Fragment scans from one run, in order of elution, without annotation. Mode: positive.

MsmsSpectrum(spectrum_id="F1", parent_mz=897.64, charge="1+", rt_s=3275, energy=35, masses=[553.45, 839.58, 593.51, 307.57, 847.51, 725.00, 289.30, 832.76, 699.52, 425.77, 362.28, 631.89, 824.43, 861.63, 717.56, 658.93, 559.10, 878.17, 549.51, 386.40, 767.84, 267.09, 792.20, 733.43, 551.35, 768.87, 465.40, 693.49], heights=[100, 62, 61, 58, 40, 31, 28, 25, 24, 23, 20, 19, 18, 16, 16, 15, 15, 14, 13, 13, 13, 12, 12, 12, 10, 10, 9, 6])

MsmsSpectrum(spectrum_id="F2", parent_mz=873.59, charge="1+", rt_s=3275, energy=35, masses=[593.41, 533.35, 594.37, 592.49, 534.37, 595.34, 535.49], heights=[100, 56, 38, 24, 21, 8, 5])

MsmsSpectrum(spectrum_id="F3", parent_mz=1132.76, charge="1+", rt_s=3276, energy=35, masses=[1101.51, 1102.50], heights=[100, 6])

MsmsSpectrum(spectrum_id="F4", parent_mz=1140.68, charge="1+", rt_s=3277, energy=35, masses=[1081.65, 1082.70, 1121.65, 1122.64, 1083.67, 1084.79, 1123.75, 1010.66, 1111.86, 1054.73], heights=[100, 58, 44, 25, 23, 8, 7, 5, 3, 3])

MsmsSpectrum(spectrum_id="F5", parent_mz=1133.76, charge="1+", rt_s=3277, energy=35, masses=[1101.44, 1102.51], heights=[100, 52])

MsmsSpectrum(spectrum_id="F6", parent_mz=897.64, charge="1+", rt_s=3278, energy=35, masses=[768.53, 767.44, 765.36, 378.21, 782.27, 582.29, 811.27, 354.01, 559.84, 829.39, 862.49, 610.37, 828.71, 793.92, 812.59, 573.50, 723.82, 548.19, 400.58, 638.70, 880.76, 825.67, 861.59, 547.21], heights=[100, 81, 48, 47, 41, 38, 31, 29, 29, 26, 25, 24, 22, 22, 21, 18, 16, 16, 16, 11, 11, 10, 10, 5])

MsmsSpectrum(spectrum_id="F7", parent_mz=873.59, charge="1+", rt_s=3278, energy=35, masses=[593.40, 533.36, 594.40, 534.39, 592.48, 595.41], heights=[100, 53, 36, 21, 20, 7])

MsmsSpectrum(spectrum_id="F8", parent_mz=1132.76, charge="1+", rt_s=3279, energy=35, masses=[1101.48, 1102.63, 1043.37, 665.33], heights=[100, 5, 4, 3])

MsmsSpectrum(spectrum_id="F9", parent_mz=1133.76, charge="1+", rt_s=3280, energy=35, masses=[1101.45, 1102.47, 1043.45], heights=[100, 50, 3])

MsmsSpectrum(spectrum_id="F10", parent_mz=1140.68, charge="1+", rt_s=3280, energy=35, masses=[1081.69, 1082.72, 1121.65, 1083.70, 1122.66, 1081.07, 1123.74, 1084.65, 1010.60, 1054.74, 1121.02], heights=[100, 63, 43, 25, 24, 11, 9, 7, 5, 4, 3])

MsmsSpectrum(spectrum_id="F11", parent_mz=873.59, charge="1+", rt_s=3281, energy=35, masses=[593.38, 533.36, 594.38, 534.41, 592.43, 595.40, 535.42], heights=[100, 57, 39, 23, 22, 9, 5])

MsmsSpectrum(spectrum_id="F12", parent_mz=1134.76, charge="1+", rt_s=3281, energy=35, masses=[1101.50, 1102.51, 1103.57], heights=[100, 95, 23])

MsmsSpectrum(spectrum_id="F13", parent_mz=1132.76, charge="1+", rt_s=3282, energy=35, masses=[1101.46, 1102.49, 1043.48], heights=[100, 7, 4])

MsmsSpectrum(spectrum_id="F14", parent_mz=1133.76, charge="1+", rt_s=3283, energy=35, masses=[1101.44, 1102.47, 1043.59], heights=[100, 50, 3])

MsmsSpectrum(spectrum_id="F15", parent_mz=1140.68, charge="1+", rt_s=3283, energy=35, masses=[1081.64, 1082.70, 1121.66, 1122.68, 1083.65, 1123.72, 1084.76, 1010.56, 1011.58, 1053.63], heights=[100, 50, 37, 21, 18, 10, 7, 6, 4, 3])

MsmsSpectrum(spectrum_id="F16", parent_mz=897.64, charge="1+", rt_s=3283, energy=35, masses=[588.43, 559.71, 879.45, 375.94, 542.47, 586.15, 799.56, 567.54, 379.42, 720.70, 541.41, 669.51, 830.41, 639.68, 847.44, 810.18, 599.36, 768.69, 814.37, 551.42, 854.03, 828.93, 644.23, 517.39, 878.66, 849.41, 767.33, 407.58, 645.28], heights=[100, 69, 69, 58, 58, 58, 57, 52, 51, 43, 42, 37, 37, 31, 30, 29, 28, 27, 24, 22, 21, 18, 16, 16, 16, 14, 11, 11, 10])

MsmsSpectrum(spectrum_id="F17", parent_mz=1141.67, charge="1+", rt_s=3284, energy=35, masses=[1081.65, 1082.65, 1121.69, 1083.60, 1122.66, 1123.71, 1084.65, 1010.56, 1054.78, 1053.55], heights=[100, 59, 34, 26, 24, 10, 5, 4, 3, 3])

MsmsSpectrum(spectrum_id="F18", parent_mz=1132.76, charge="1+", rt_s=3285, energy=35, masses=[1101.51, 1043.53], heights=[100, 4])

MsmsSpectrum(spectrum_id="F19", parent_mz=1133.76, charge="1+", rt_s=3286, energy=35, masses=[1101.52, 1102.53], heights=[100, 51])

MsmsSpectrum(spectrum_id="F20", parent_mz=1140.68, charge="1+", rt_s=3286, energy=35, masses=[1081.65, 1082.63, 1121.70, 1122.68, 1083.66, 1123.65, 1010.63, 1053.56, 1111.66, 1084.63], heights=[100, 53, 35, 20, 14, 9, 8, 3, 3, 3])

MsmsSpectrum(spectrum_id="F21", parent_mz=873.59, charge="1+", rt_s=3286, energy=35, masses=[593.41, 533.38, 594.38, 534.37, 592.50, 595.38, 535.33], heights=[100, 56, 39, 26, 22, 8, 4])

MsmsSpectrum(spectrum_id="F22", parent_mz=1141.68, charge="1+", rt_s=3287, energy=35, masses=[1081.68, 1082.69, 1121.74, 1083.69, 1122.67, 1123.63, 1084.62, 1010.66, 1053.81, 1011.62, 1124.71], heights=[100, 66, 42, 22, 22, 11, 7, 4, 4, 4, 3])

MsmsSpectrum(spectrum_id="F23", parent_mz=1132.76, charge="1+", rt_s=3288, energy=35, masses=[1101.47, 1043.51, 1102.43], heights=[100, 4, 4])

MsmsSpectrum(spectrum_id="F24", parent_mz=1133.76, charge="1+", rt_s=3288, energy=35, masses=[1101.41, 1102.53], heights=[100, 47])

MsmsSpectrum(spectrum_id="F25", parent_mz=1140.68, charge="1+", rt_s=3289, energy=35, masses=[1081.67, 1082.63, 1121.68, 1083.64, 1122.71, 1123.71, 1084.55, 1010.56, 1053.60, 1111.55, 1054.60], heights=[100, 48, 38, 23, 19, 8, 6, 4, 3, 3, 3])

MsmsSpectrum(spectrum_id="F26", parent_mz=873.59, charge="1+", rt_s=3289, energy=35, masses=[593.38, 533.39, 594.37, 534.40, 592.41, 595.38, 535.44], heights=[100, 51, 35, 20, 17, 6, 5])

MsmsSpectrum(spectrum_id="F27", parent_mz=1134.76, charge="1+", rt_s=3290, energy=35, masses=[1101.53, 1102.51, 1103.48, 1044.63], heights=[100, 100, 24, 3])

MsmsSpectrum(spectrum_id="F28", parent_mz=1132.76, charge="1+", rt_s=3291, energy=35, masses=[1101.48, 1102.64, 1043.50], heights=[100, 3, 3])

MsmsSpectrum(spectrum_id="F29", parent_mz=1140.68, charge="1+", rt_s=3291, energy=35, masses=[1081.60, 1082.69, 1121.65, 1083.70, 1122.71, 1123.71, 1084.83, 1010.63, 1111.74, 1124.76, 1053.56, 914.55], heights=[100, 55, 38, 19, 17, 11, 6, 5, 4, 4, 4, 3])

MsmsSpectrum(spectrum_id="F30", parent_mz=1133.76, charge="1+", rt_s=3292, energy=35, masses=[1101.52, 1102.52, 1043.56], heights=[100, 48, 3])

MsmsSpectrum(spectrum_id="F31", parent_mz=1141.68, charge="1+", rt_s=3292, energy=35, masses=[1081.62, 1082.70, 1121.68, 1122.65, 1083.68, 1123.70, 1084.70, 1010.65, 1111.63], heights=[100, 58, 37, 24, 23, 9, 8, 5, 3])

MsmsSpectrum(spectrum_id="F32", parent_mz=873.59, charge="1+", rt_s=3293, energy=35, masses=[593.39, 533.34, 594.38, 534.36, 592.48, 595.36], heights=[100, 58, 40, 21, 20, 7])

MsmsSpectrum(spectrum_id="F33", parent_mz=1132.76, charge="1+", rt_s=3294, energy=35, masses=[1101.46, 1102.64], heights=[100, 4])

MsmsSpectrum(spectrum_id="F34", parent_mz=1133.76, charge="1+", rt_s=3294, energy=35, masses=[1101.49, 1102.50], heights=[100, 44])

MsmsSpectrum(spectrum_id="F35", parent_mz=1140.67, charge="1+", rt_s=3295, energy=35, masses=[1081.63, 1082.62, 1121.72, 1122.69, 1083.67, 1123.69, 1084.65, 1010.49, 1121.10, 1053.60, 1124.57], heights=[100, 51, 31, 25, 18, 8, 4, 4, 4, 4, 3])

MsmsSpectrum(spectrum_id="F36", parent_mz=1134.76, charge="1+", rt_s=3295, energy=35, masses=[1101.42, 1102.49, 1103.55], heights=[100, 85, 23])

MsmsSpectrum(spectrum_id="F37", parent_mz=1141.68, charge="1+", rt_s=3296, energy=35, masses=[1081.67, 1082.64, 1121.69, 1083.67, 1122.73, 1084.66, 1123.70, 1010.65, 1111.84], heights=[100, 55, 40, 30, 25, 9, 8, 4, 4])

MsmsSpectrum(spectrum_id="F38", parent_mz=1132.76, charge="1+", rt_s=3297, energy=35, masses=[1101.50, 1043.62, 1102.65], heights=[100, 4, 4])

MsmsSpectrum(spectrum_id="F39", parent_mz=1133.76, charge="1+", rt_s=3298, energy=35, masses=[1101.49, 1102.52], heights=[100, 43])

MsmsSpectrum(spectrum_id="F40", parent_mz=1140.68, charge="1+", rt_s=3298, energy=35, masses=[1081.64, 1082.64, 1121.66, 1122.63, 1083.54, 1123.61, 1010.59, 1084.69, 1053.56], heights=[100, 53, 33, 18, 17, 9, 6, 6, 3])

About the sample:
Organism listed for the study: Solanum melongena
MS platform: LTQ-FT (Thermo Fisher Scientific)
Run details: organism: Solanum melongena; cultivar: Senryounigou; tissue: flesh of fruit
Project: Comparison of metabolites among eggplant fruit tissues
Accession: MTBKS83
